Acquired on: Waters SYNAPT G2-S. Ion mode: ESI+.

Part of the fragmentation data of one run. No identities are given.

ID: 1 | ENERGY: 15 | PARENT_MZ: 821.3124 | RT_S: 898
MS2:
120.0808 | 985
129.1006 | 613
136.0754 | 999
712.5177 | 593
712.8054 | 735
728.0445 | 835
732.3837 | 593
748.2192 | 669
757.5488 | 593
800.7922 | 716

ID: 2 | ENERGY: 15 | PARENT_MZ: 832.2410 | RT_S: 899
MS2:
117.9531 | 204
221.0853 | 614
266.9992 | 355
281.0499 | 558
281.0561 | 202
326.9676 | 191
341.0173 | 356
355.0611 | 251
355.0702 | 999
356.0642 | 254

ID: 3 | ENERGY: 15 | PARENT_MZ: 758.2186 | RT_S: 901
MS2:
147.0659 | 248
207.0324 | 221
221.0848 | 300
281.0507 | 999
282.0527 | 303
326.9649 | 193
341.0179 | 392
342.0171 | 185
355.0691 | 167
415.0360 | 144

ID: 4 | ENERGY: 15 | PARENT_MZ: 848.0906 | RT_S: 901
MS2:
120.0803 | 402
129.1020 | 509
509.1482 | 999
602.1626 | 393
671.1971 | 854
689.2098 | 847
791.2405 | 879
808.2159 | 389
819.4761 | 398
822.5980 | 394

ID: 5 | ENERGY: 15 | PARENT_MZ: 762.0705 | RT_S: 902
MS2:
129.1041 | 429
147.0669 | 546
221.0857 | 405
268.0030 | 316
281.0513 | 999
282.0519 | 708
283.0529 | 558
284.0507 | 304
327.9621 | 313
343.0165 | 627

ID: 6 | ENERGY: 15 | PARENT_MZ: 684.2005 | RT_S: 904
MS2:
147.0661 | 221
207.0324 | 330
221.0853 | 386
266.9974 | 346
281.0522 | 343
341.0178 | 999
342.0192 | 284
355.0686 | 444
429.0882 | 403
430.0860 | 216

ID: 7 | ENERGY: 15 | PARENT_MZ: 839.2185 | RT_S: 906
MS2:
115.0857 | 574
531.7646 | 539
619.2389 | 539
691.3956 | 591
704.0583 | 666
760.6736 | 999
773.7617 | 597
802.4417 | 517
807.8415 | 729
818.9100 | 568

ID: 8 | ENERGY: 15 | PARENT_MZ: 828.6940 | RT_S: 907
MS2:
129.1008 | 108
147.0650 | 105
221.0867 | 307
266.9971 | 186
267.0047 | 168
281.0499 | 737
341.0172 | 138
355.0701 | 999
415.0395 | 165
739.2891 | 111

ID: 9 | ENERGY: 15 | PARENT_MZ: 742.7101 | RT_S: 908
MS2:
120.0807 | 187
220.0231 | 190
488.2681 | 172
561.3015 | 200
616.1023 | 189
662.3502 | 150
673.0218 | 154
736.7133 | 180
737.0439 | 179
742.7083 | 999

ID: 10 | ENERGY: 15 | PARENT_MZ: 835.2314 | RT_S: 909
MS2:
147.0658 | 317
221.0877 | 313
266.9995 | 381
281.0509 | 868
282.0526 | 529
341.0192 | 326
355.0700 | 999
356.0717 | 538
357.0667 | 739
835.2319 | 316

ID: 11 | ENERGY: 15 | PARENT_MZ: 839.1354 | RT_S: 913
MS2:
129.1036 | 617
255.9075 | 786
671.1686 | 588
703.7048 | 595
734.1845 | 610
781.3856 | 999
789.1023 | 588
801.3652 | 668
829.7106 | 823
834.6266 | 624

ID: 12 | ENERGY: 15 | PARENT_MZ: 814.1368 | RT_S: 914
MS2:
407.2145 | 570
483.5923 | 762
643.0089 | 659
670.6384 | 999
739.4391 | 733
747.8209 | 666
756.2295 | 570
786.9294 | 570
788.9595 | 770
793.5662 | 762

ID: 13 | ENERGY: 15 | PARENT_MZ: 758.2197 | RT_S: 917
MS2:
147.0660 | 223
207.0332 | 174
221.0845 | 278
281.0514 | 999
282.0516 | 265
326.9658 | 121
341.0174 | 426
342.0174 | 145
355.0702 | 154
503.1034 | 127

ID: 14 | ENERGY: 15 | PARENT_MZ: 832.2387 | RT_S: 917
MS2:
147.0660 | 185
207.0328 | 167
221.0847 | 433
266.9988 | 322
281.0511 | 723
282.0518 | 165
326.9655 | 124
341.0176 | 241
355.0695 | 999
356.0699 | 304

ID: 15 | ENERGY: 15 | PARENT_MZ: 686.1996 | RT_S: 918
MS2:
207.0303 | 552
221.0827 | 472
281.0521 | 373
341.0183 | 903
342.0184 | 999
343.0168 | 676
355.0686 | 366
356.0673 | 468
357.0629 | 371
430.0854 | 727

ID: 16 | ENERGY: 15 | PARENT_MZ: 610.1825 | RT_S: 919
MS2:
147.0664 | 337
221.0836 | 564
231.0417 | 448
266.9971 | 879
281.0504 | 542
285.0077 | 139
355.0724 | 999
356.0754 | 239
357.0664 | 261
400.9854 | 488

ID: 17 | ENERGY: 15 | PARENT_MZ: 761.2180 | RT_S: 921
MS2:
147.0665 | 331
221.0847 | 340
223.0842 | 224
281.0512 | 999
282.0514 | 429
283.0481 | 987
284.0491 | 271
341.0156 | 397
342.0185 | 355
343.0144 | 250

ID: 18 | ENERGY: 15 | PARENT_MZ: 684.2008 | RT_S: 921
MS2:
147.0660 | 225
207.0324 | 295
221.0845 | 383
266.9994 | 337
281.0476 | 172
341.0180 | 999
342.0173 | 311
343.0141 | 171
355.0696 | 405
429.0858 | 353

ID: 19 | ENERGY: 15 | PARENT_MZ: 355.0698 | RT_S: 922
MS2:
178.9650 | 172
250.9645 | 292
250.9707 | 477
251.9677 | 270
252.9637 | 191
266.9995 | 999
268.0007 | 472
268.9984 | 194
269.0464 | 225
324.9889 | 185

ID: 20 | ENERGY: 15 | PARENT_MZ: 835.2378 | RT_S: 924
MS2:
147.0661 | 310
221.0841 | 611
281.0507 | 999
282.0524 | 368
283.0476 | 544
355.0689 | 974
356.0721 | 648
357.0671 | 907
358.0663 | 319
835.2408 | 294

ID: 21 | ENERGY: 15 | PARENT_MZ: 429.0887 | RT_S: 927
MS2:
147.0664 | 988
149.0459 | 542
207.0335 | 363
311.2893 | 332
324.9808 | 242
324.9894 | 665
326.9590 | 229
326.9708 | 340
341.0160 | 999
343.0153 | 254

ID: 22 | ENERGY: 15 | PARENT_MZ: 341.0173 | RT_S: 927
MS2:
240.2346 | 999
241.2329 | 191
296.9138 | 173
296.9221 | 190
297.2993 | 97
324.9846 | 456
324.9934 | 302
325.9868 | 171
326.9658 | 687
327.9631 | 146

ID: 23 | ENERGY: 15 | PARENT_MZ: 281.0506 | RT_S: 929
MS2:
191.0000 | 162
192.9833 | 153
205.0171 | 303
248.9892 | 999
250.9673 | 376
250.9840 | 324
265.0144 | 203
265.0206 | 684
266.9980 | 214
281.0499 | 388

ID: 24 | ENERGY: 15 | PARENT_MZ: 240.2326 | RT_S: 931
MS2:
149.0228 | 856
162.9737 | 672
174.1118 | 652
180.0823 | 734
191.0019 | 693
193.0088 | 714
206.1313 | 999
209.0161 | 958
225.0588 | 632
240.2308 | 775

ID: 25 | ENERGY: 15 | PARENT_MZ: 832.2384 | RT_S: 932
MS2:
147.0654 | 191
207.0322 | 172
221.0843 | 548
266.9997 | 339
281.0513 | 704
282.0518 | 207
341.0172 | 276
355.0699 | 999
356.0693 | 340
357.0680 | 168

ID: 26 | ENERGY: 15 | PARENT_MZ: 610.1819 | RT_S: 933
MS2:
147.0652 | 219
221.0857 | 412
231.0425 | 193
266.9989 | 647
281.0531 | 481
282.0516 | 157
355.0690 | 999
356.0716 | 282
357.0629 | 116
400.9803 | 185

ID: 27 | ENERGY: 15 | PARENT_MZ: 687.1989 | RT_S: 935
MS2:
207.0323 | 659
267.0021 | 481
281.0501 | 530
341.0171 | 636
341.0263 | 361
342.0168 | 999
343.0149 | 969
430.0936 | 352
431.0815 | 521
432.0835 | 342

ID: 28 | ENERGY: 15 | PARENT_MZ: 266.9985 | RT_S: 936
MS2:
134.9939 | 300
178.9651 | 681
180.9417 | 622
192.9792 | 327
224.0578 | 284
248.9869 | 335
250.9693 | 999
250.9870 | 439
251.9666 | 397
252.9449 | 686

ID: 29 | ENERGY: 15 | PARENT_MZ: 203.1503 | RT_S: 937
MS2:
116.0723 | 147
126.1012 | 80
131.0670 | 69
135.9236 | 73
137.0845 | 71
158.1271 | 315
158.1327 | 74
176.9169 | 999
190.0843 | 70
192.1398 | 99

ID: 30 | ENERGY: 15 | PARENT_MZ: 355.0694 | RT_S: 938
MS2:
222.9356 | 108
250.9685 | 996
251.9717 | 224
266.9944 | 466
267.0004 | 999
267.9956 | 156
268.0045 | 116
268.9995 | 105
324.9866 | 209
326.9610 | 129

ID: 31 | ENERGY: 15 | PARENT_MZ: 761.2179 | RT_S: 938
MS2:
147.0669 | 348
207.0311 | 209
221.0854 | 288
281.0513 | 999
282.0522 | 536
283.0444 | 216
283.0550 | 219
327.9668 | 171
341.0183 | 247
342.0178 | 225

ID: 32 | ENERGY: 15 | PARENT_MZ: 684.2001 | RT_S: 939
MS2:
147.0660 | 329
207.0331 | 537
221.0848 | 424
266.9990 | 405
281.0520 | 278
324.9860 | 193
341.0179 | 999
342.0168 | 401
355.0696 | 460
429.0892 | 594

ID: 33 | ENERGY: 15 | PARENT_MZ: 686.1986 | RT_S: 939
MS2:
147.0680 | 476
207.0315 | 699
221.0849 | 794
268.9961 | 414
341.0184 | 999
342.0179 | 793
343.0135 | 759
355.0688 | 463
357.0694 | 558
431.0891 | 498

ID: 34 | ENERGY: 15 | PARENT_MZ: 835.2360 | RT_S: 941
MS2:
147.0661 | 524
221.0849 | 958
223.0828 | 350
267.0028 | 458
281.0520 | 991
282.0518 | 743
283.0479 | 338
355.0698 | 862
356.0694 | 681
357.0691 | 999

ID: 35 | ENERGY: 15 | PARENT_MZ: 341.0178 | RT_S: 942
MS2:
240.2318 | 999
241.2373 | 241
296.2933 | 248
296.9205 | 330
324.9850 | 782
325.9863 | 256
326.9595 | 643
326.9658 | 837
326.9741 | 387
326.9857 | 284

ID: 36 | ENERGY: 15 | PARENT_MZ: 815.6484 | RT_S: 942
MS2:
231.7932 | 66
281.0578 | 80
355.0726 | 128
380.6895 | 122
381.8442 | 79
521.9808 | 59
547.4727 | 144
610.8130 | 66
691.2626 | 59
815.6475 | 999

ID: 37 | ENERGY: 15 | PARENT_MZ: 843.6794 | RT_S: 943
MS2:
165.0715 | 46
366.3063 | 46
444.7793 | 43
549.4816 | 96
551.5078 | 57
575.4965 | 150
601.5143 | 57
674.0926 | 52
811.7706 | 48
843.6754 | 999

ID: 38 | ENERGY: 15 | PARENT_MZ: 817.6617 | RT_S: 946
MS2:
144.8455 | 445
186.1861 | 377
236.8477 | 257
260.7383 | 542
364.0827 | 276
521.4603 | 268
547.4702 | 342
549.4886 | 530
635.5721 | 915
817.6719 | 999

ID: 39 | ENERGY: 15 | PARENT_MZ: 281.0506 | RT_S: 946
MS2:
178.9663 | 147
191.0032 | 244
202.9998 | 170
207.0313 | 233
248.9876 | 999
249.9863 | 155
250.9683 | 402
265.0198 | 731
266.0218 | 145
281.0515 | 339

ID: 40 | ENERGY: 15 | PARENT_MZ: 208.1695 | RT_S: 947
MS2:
162.0907 | 169
168.1026 | 251
176.1075 | 329
177.1156 | 202
178.1215 | 297
179.1193 | 103
192.1380 | 822
193.1421 | 380
193.1482 | 276
208.1678 | 999

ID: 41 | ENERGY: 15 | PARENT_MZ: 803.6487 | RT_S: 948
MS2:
221.0783 | 74
285.2432 | 65
371.0104 | 69
509.4619 | 56
517.0133 | 55
521.4613 | 55
547.4775 | 51
549.4855 | 62
803.6406 | 999
803.6585 | 431

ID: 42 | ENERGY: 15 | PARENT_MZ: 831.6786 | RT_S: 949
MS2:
147.0660 | 153
207.0319 | 190
221.0845 | 465
266.9987 | 281
281.0510 | 745
326.9657 | 168
341.0175 | 241
355.0689 | 999
356.0706 | 303
831.6808 | 171

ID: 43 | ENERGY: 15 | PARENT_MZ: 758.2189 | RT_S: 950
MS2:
147.0659 | 225
207.0332 | 155
221.0840 | 244
281.0507 | 999
282.0524 | 229
326.9657 | 139
341.0165 | 425
342.0174 | 126
355.0695 | 167
429.0869 | 156

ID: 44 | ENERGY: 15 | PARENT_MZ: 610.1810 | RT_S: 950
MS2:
106.9168 | 150
147.0656 | 288
221.0847 | 518
231.0434 | 160
266.9980 | 671
267.9995 | 223
281.0518 | 486
355.0688 | 999
356.0725 | 162
400.9833 | 258

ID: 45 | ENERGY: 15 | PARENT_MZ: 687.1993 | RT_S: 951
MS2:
148.0684 | 365
207.0307 | 466
222.0849 | 437
268.9969 | 345
341.0178 | 904
342.0171 | 999
343.0137 | 761
343.0251 | 506
356.0681 | 519
431.0836 | 463

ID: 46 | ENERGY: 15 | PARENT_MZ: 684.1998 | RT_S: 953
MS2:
147.0651 | 227
207.0323 | 368
221.0843 | 384
266.9991 | 241
341.0176 | 999
342.0179 | 339
343.0149 | 216
355.0701 | 386
429.0882 | 377
430.0863 | 217

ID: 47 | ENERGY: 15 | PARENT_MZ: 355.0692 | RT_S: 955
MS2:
178.9641 | 195
222.9355 | 212
250.9670 | 999
251.9680 | 134
266.9993 | 943
267.9924 | 129
267.9997 | 152
268.9955 | 138
324.9846 | 297
326.9650 | 151

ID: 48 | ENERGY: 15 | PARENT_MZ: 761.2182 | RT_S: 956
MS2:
147.0656 | 301
207.0317 | 249
221.0823 | 298
281.0512 | 993
282.0501 | 768
283.0489 | 999
284.0494 | 241
342.0171 | 251
343.0176 | 475
356.0690 | 255

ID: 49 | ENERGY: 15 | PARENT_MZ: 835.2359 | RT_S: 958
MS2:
147.0660 | 427
221.0838 | 723
266.9978 | 374
281.0517 | 999
283.0506 | 439
355.0698 | 991
356.0703 | 549
357.0672 | 894
537.4870 | 392
563.4978 | 480

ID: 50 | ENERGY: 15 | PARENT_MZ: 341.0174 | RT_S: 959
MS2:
240.2312 | 819
280.1904 | 204
294.1876 | 212
296.2950 | 175
296.9154 | 191
324.9847 | 728
325.9890 | 306
326.9620 | 999
326.9697 | 745
327.9605 | 349

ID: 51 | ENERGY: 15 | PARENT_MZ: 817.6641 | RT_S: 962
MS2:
105.9753 | 113
547.4653 | 85
547.4797 | 75
549.4750 | 220
549.4883 | 120
549.5027 | 82
563.5048 | 76
763.2188 | 65
775.8856 | 115
817.6584 | 999

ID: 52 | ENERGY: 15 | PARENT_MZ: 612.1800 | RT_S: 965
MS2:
221.0811 | 388
266.9991 | 523
268.0000 | 478
281.0529 | 567
283.0470 | 485
355.0684 | 999
356.0685 | 400
356.0759 | 446
357.0648 | 764
401.9857 | 334

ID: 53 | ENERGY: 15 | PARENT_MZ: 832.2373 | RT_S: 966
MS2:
147.0662 | 222
207.0323 | 196
221.0847 | 564
222.0851 | 163
266.9989 | 335
281.0506 | 853
282.0528 | 217
341.0175 | 324
355.0690 | 999
356.0691 | 279

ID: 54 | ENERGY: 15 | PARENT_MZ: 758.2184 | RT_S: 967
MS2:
147.0655 | 204
207.0330 | 223
221.0842 | 295
281.0515 | 999
282.0520 | 223
283.0486 | 144
326.9654 | 196
341.0173 | 407
355.0687 | 169
429.0875 | 160

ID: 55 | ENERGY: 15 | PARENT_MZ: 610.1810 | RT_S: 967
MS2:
147.0653 | 281
221.0840 | 594
222.0867 | 142
266.9982 | 729
267.9991 | 200
281.0511 | 596
355.0698 | 999
356.0674 | 266
357.0677 | 182
400.9846 | 210

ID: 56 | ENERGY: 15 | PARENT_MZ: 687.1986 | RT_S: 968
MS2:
147.0657 | 416
150.1631 | 629
221.0841 | 376
259.0042 | 948
323.3849 | 336
341.0178 | 735
342.0179 | 607
343.0161 | 999
357.0663 | 299
431.0846 | 542

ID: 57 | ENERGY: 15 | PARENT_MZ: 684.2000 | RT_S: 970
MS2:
147.0659 | 195
207.0323 | 324
221.0851 | 311
266.9987 | 283
281.0512 | 244
341.0174 | 999
342.0170 | 257
343.0161 | 198
355.0702 | 299
429.0880 | 406

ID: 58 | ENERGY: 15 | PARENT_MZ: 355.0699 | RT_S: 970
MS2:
159.9480 | 140
222.9345 | 117
250.9669 | 948
251.9660 | 127
266.9987 | 999
267.9940 | 121
268.0002 | 119
324.9860 | 189
326.9615 | 203
355.0692 | 121

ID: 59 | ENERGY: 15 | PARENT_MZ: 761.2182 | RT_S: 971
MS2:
147.0667 | 366
207.0334 | 260
221.0834 | 316
281.0511 | 945
282.0519 | 671
283.0487 | 999
342.0183 | 280
343.0153 | 299
357.0672 | 229
505.1043 | 229

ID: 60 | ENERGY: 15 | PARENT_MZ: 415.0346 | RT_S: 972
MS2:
115.0568 | 70
149.0233 | 63
233.8763 | 69
249.2283 | 284
326.9662 | 999
327.9612 | 307
327.9704 | 97
328.9618 | 200
384.9525 | 249
400.9886 | 73

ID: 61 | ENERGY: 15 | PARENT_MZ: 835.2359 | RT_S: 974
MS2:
147.0659 | 378
221.0865 | 798
266.9982 | 467
281.0508 | 764
282.0479 | 449
283.0473 | 610
355.0702 | 807
356.0704 | 910
357.0665 | 999
835.2408 | 354

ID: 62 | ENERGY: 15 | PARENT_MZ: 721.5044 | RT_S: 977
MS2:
193.1363 | 201
288.9074 | 999
313.2693 | 207
326.9638 | 225
382.3709 | 230
486.9005 | 650
503.0960 | 189
552.1900 | 195
704.7324 | 307
721.5120 | 466

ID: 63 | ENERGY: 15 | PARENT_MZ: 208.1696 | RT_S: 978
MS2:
162.0901 | 181
176.1057 | 236
177.1143 | 188
178.1203 | 228
178.1258 | 87
190.9999 | 79
192.1379 | 999
193.1451 | 355
194.1459 | 62
208.1695 | 595

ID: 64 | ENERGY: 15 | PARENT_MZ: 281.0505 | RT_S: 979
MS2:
178.9998 | 135
190.9990 | 256
205.0175 | 250
248.9883 | 999
249.9923 | 166
250.9682 | 248
265.0149 | 149
265.0218 | 306
267.0004 | 153
281.0496 | 424

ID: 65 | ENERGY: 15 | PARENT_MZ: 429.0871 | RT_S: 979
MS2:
113.8414 | 224
147.0653 | 432
149.0424 | 187
311.2968 | 186
324.9859 | 421
326.9595 | 158
326.9674 | 272
341.0182 | 999
342.0226 | 326
343.0143 | 204

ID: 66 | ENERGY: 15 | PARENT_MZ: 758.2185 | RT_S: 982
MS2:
147.0663 | 241
207.0321 | 200
221.0845 | 281
281.0504 | 999
282.0507 | 278
326.9648 | 163
341.0174 | 467
355.0694 | 150
415.0359 | 149
429.0869 | 144

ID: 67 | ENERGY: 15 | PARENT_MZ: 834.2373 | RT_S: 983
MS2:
147.0655 | 356
221.0836 | 637
222.0852 | 336
266.9995 | 381
281.0503 | 926
282.0509 | 471
283.0485 | 341
355.0694 | 999
356.0707 | 837
357.0659 | 649

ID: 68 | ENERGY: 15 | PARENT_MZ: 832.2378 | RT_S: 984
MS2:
147.0660 | 199
207.0325 | 196
221.0848 | 484
266.9994 | 329
281.0506 | 808
282.0510 | 136
341.0175 | 288
355.0688 | 999
356.0698 | 345
357.0679 | 215

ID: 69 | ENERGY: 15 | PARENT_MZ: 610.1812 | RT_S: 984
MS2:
147.0664 | 286
221.0846 | 586
266.9986 | 685
267.9993 | 214
281.0508 | 528
326.9646 | 133
355.0699 | 999
356.0691 | 254
357.0651 | 238
400.9820 | 285

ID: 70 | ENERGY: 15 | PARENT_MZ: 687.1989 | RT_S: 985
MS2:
207.0332 | 506
221.0845 | 616
341.0182 | 789
342.0197 | 415
343.0155 | 999
355.0697 | 278
356.0701 | 297
357.0659 | 378
431.0877 | 547
432.0883 | 295

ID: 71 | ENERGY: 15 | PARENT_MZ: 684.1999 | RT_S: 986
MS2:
147.0660 | 190
207.0327 | 341
221.0839 | 375
266.9983 | 270
281.0500 | 229
341.0172 | 999
342.0176 | 292
355.0694 | 290
429.0870 | 469
430.0886 | 169

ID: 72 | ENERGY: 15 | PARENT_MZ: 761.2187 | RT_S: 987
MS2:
147.0659 | 378
207.0317 | 325
221.0846 | 341
281.0508 | 999
282.0513 | 791
283.0499 | 721
328.9645 | 238
341.0169 | 478
342.0181 | 195
343.0157 | 494

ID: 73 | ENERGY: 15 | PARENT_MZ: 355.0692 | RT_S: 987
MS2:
222.9355 | 229
250.9675 | 817
251.9656 | 182
252.9645 | 94
266.9990 | 999
268.0032 | 202
268.9952 | 87
324.9846 | 169
326.9637 | 99
341.0141 | 101

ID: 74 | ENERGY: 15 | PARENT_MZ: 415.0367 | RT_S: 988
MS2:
139.1476 | 43
216.1353 | 184
326.9637 | 999
327.9670 | 296
328.9617 | 197
382.9631 | 37
384.9521 | 143
384.9631 | 36
400.9825 | 135
415.0387 | 125

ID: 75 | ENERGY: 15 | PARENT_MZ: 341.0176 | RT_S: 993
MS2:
226.1324 | 109
240.2332 | 999
241.2376 | 143
296.2903 | 186
296.9178 | 168
324.9790 | 163
324.9886 | 205
325.9933 | 142
326.9629 | 388
326.9722 | 243

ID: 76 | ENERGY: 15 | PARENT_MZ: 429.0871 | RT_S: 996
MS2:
147.0611 | 207
147.0666 | 892
214.9768 | 999
311.2949 | 390
324.9868 | 385
326.9659 | 329
341.0114 | 429
341.0211 | 567
343.0081 | 246
343.0192 | 207

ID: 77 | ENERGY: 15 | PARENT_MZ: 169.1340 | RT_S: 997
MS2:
122.0598 | 619
124.0809 | 320
124.1107 | 839
125.0733 | 340
128.0739 | 999
133.0978 | 619
153.1398 | 699
154.0586 | 300
155.0643 | 400

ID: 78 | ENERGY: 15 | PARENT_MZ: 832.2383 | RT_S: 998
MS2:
147.0657 | 195
207.0332 | 210
221.0844 | 488
266.9989 | 281
281.0510 | 719
282.0503 | 164
341.0170 | 253
355.0689 | 999
356.0699 | 349
832.2363 | 167

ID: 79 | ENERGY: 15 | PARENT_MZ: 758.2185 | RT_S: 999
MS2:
147.0657 | 214
207.0322 | 183
221.0846 | 250
281.0509 | 999
282.0510 | 237
341.0178 | 370
342.0171 | 129
355.0687 | 147
415.0357 | 158
429.0860 | 132

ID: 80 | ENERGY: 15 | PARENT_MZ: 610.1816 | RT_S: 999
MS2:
147.0664 | 185
221.0841 | 356
266.9987 | 814
267.9983 | 182
281.0510 | 490
282.0535 | 153
326.9664 | 98
355.0695 | 999
356.0700 | 320
357.0643 | 104

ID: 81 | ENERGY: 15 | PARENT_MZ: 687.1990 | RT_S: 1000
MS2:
147.0674 | 336
207.0334 | 433
221.0838 | 609
266.9994 | 337
341.0128 | 435
341.0201 | 330
342.0129 | 335
343.0154 | 999
344.0138 | 341
431.0879 | 565

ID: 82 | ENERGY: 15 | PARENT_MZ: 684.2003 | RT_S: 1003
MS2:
147.0651 | 188
207.0321 | 249
221.0841 | 372
266.9990 | 291
281.0515 | 267
341.0174 | 999
342.0176 | 294
355.0697 | 378
429.0872 | 431
430.0878 | 167

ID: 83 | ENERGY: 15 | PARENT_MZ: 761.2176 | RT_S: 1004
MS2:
147.0657 | 305
207.0333 | 260
221.0829 | 373
281.0506 | 999
282.0511 | 562
283.0486 | 796
341.0171 | 285
342.0178 | 340
343.0146 | 473
417.0369 | 237

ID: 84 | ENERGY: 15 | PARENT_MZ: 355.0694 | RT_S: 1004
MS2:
206.9968 | 101
222.9354 | 98
250.9677 | 591
251.9714 | 111
252.9680 | 130
266.9981 | 999
267.9987 | 165
268.9837 | 129
324.9880 | 147
341.0208 | 98

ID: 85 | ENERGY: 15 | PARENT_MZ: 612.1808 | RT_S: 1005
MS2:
147.0657 | 318
221.0878 | 372
266.9986 | 999
267.9967 | 537
268.9952 | 320
281.0497 | 647
282.0523 | 518
355.0695 | 612
356.0715 | 621
357.0663 | 767

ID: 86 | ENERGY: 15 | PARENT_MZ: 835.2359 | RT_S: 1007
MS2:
147.0656 | 248
221.0847 | 472
266.9984 | 262
281.0507 | 633
283.0474 | 506
341.0161 | 216
343.0137 | 238
355.0693 | 721
356.0685 | 385
357.0685 | 999

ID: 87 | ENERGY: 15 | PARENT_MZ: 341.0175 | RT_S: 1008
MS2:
132.0827 | 219
240.2268 | 306
240.2352 | 995
240.2419 | 269
241.2348 | 482
324.9849 | 634
324.9938 | 327
326.9615 | 999
326.9692 | 811
341.0218 | 390

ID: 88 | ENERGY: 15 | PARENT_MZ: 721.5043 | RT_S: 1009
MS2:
173.1362 | 451
235.0991 | 463
280.1902 | 889
427.2480 | 475
544.9026 | 584
673.2886 | 561
694.5945 | 438
695.6019 | 633
706.7119 | 999
721.5123 | 536

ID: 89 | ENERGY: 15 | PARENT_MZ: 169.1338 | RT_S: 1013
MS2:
110.0944 | 462
111.0902 | 764
112.0756 | 852
152.0658 | 441
152.1309 | 823
153.1056 | 999
153.1391 | 500
169.1330 | 441

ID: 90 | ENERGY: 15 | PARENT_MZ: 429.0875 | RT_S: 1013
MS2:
147.0634 | 359
147.0675 | 368
149.0446 | 362
311.2956 | 457
324.9872 | 559
326.9599 | 285
341.0126 | 804
341.0204 | 999
342.0155 | 614
343.0186 | 223

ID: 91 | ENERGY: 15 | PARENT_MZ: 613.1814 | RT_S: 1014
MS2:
221.0855 | 500
222.0841 | 457
266.9969 | 999
268.0010 | 548
268.9958 | 943
283.0469 | 839
355.0690 | 889
356.0725 | 896
357.0653 | 879
401.9819 | 463

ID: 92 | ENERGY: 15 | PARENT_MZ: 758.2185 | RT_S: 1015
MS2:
147.0659 | 225
207.0328 | 219
221.0844 | 289
281.0511 | 999
282.0502 | 215
326.9648 | 164
341.0170 | 454
342.0175 | 153
355.0685 | 170
415.0354 | 156

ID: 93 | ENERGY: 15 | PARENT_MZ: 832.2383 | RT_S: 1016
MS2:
147.0662 | 175
221.0844 | 513
266.9986 | 325
281.0506 | 727
282.0510 | 180
326.9642 | 138
341.0165 | 305
355.0690 | 999
356.0717 | 289
415.0359 | 156

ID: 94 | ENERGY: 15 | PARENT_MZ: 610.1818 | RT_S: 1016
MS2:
147.0653 | 203
221.0852 | 343
266.9992 | 685
267.9967 | 152
281.0509 | 480
282.0532 | 145
355.0695 | 999
356.0703 | 271
357.0674 | 166
400.9843 | 228

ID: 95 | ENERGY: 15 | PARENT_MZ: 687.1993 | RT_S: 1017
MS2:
147.0658 | 263
207.0297 | 287
266.9993 | 302
281.0510 | 389
341.0187 | 509
342.0145 | 331
343.0150 | 999
344.0157 | 349
357.0659 | 270
431.0861 | 545

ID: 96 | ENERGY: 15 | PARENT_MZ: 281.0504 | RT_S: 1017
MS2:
190.9999 | 390
201.0477 | 351
202.0511 | 409
207.0320 | 264
248.9911 | 641
249.9894 | 295
250.9692 | 775
265.0182 | 999
265.0239 | 382
281.0495 | 575

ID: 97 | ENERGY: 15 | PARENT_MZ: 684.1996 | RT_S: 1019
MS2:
147.0655 | 208
207.0304 | 202
221.0837 | 361
266.9984 | 278
281.0508 | 258
341.0169 | 999
342.0180 | 271
355.0688 | 330
429.0872 | 398
430.0891 | 173

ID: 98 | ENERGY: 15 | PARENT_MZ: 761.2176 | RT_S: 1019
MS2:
147.0659 | 372
221.0847 | 327
281.0513 | 999
282.0523 | 526
283.0439 | 273
283.0510 | 508
284.0476 | 224
341.0180 | 428
342.0178 | 278
343.0173 | 469

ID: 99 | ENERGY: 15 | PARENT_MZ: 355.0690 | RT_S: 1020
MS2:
178.9668 | 117
222.9352 | 267
250.9680 | 999
266.9989 | 902
267.9978 | 166
268.9775 | 117
268.9951 | 267
324.9850 | 212
326.9639 | 174
355.0715 | 112

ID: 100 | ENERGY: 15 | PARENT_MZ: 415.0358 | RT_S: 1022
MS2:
149.0238 | 116
197.1294 | 97
229.1732 | 119
326.9648 | 999
327.9648 | 409
328.9595 | 235
328.9685 | 149
346.9754 | 99
384.9505 | 215
400.9872 | 210

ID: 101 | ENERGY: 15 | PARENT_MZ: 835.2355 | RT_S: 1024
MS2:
207.0325 | 285
221.0852 | 642
222.0840 | 280
281.0512 | 853
282.0515 | 716
283.0486 | 480
355.0687 | 772
356.0701 | 999
357.0630 | 487
357.0708 | 381

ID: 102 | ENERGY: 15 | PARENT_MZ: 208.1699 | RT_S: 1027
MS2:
162.0937 | 76
163.1019 | 48
165.1176 | 60
176.1068 | 165
177.1121 | 133
178.1221 | 357
192.1381 | 999
193.1449 | 483
193.1511 | 106
208.1695 | 917

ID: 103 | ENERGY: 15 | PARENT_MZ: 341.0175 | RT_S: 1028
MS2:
240.2308 | 999
240.2359 | 302
296.2973 | 286
296.9193 | 122
297.2948 | 144
324.9893 | 274
326.9621 | 451
326.9694 | 346
326.9826 | 206
341.0166 | 180

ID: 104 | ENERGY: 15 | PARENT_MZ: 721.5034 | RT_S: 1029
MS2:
113.0633 | 587
118.0936 | 999
133.0888 | 777
226.8281 | 587
281.0495 | 777
294.0300 | 666
299.0595 | 856
556.0384 | 634
574.7867 | 619
703.4458 | 634

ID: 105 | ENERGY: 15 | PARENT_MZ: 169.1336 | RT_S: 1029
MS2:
118.0642 | 375
120.0085 | 853
153.0677 | 346
169.1313 | 999

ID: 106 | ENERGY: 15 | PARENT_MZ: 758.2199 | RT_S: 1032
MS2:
147.0661 | 245
207.0327 | 174
221.0850 | 310
281.0513 | 999
282.0516 | 260
326.9657 | 148
341.0179 | 434
355.0697 | 153
415.0368 | 163
429.0893 | 149

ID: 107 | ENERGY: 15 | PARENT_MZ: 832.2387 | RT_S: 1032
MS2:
147.0656 | 219
207.0326 | 198
221.0846 | 418
222.0851 | 141
266.9990 | 318
281.0512 | 746
282.0522 | 188
341.0171 | 304
355.0695 | 999
356.0706 | 339

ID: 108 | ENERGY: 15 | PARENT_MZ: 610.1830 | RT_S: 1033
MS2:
147.0656 | 400
221.0845 | 759
266.9994 | 952
267.9991 | 370
281.0515 | 933
355.0669 | 999
355.0742 | 593
356.0698 | 582
357.0661 | 365
400.9804 | 262

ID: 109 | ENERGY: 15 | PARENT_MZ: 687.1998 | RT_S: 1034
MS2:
147.0654 | 243
207.0326 | 282
221.0851 | 282
281.0523 | 295
341.0172 | 554
342.0192 | 489
343.0147 | 999
357.0677 | 326
430.0887 | 280
431.0862 | 359

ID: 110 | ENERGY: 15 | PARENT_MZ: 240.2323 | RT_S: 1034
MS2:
113.1186 | 999
131.0844 | 39
140.9070 | 66
151.0891 | 36
181.9446 | 39
195.1199 | 53
207.1531 | 36
211.0086 | 43
227.1705 | 40
240.2305 | 53

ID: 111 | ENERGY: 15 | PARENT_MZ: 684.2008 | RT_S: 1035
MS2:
147.0657 | 203
207.0326 | 415
221.0844 | 420
267.0000 | 307
281.0507 | 272
324.9862 | 188
341.0177 | 999
342.0180 | 312
355.0705 | 319
429.0883 | 504

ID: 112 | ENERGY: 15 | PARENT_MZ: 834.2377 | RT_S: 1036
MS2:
147.0657 | 308
221.0842 | 659
266.9992 | 450
281.0518 | 778
282.0524 | 471
283.0489 | 344
341.0174 | 332
355.0699 | 999
356.0701 | 663
357.0660 | 302

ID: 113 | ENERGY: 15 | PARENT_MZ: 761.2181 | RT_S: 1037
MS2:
147.0661 | 362
221.0853 | 289
281.0512 | 999
282.0524 | 629
283.0482 | 812
284.0497 | 283
341.0178 | 487
342.0200 | 393
343.0172 | 300
417.0344 | 225

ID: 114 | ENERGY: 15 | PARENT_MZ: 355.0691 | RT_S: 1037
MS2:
178.9640 | 102
222.9356 | 165
250.9688 | 565
251.9695 | 220
252.9686 | 123
266.9988 | 999
268.0000 | 362
285.0153 | 138
326.9708 | 103
339.1805 | 104

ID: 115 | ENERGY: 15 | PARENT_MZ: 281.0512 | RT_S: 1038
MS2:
191.0006 | 196
202.0500 | 233
205.0176 | 249
222.9395 | 187
248.9893 | 999
249.9883 | 187
250.9667 | 180
265.0194 | 410
266.9965 | 142
281.0505 | 254

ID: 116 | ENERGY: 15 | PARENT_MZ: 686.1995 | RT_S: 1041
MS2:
207.0320 | 489
221.0856 | 489
341.0175 | 955
342.0187 | 809
343.0160 | 999
356.0728 | 341
357.0688 | 359
429.0890 | 419
430.0909 | 378
431.0867 | 489

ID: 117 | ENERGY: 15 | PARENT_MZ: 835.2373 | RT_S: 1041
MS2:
147.0652 | 330
221.0844 | 571
266.9977 | 496
281.0501 | 999
282.0530 | 480
283.0495 | 422
355.0670 | 618
355.0742 | 322
356.0691 | 760
357.0681 | 972

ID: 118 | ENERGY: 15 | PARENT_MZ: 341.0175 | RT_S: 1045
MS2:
139.0771 | 119
240.2303 | 795
240.2363 | 435
250.9701 | 100
296.2940 | 341
297.1805 | 100
319.2719 | 100
324.9871 | 353
326.9662 | 999
327.9641 | 112
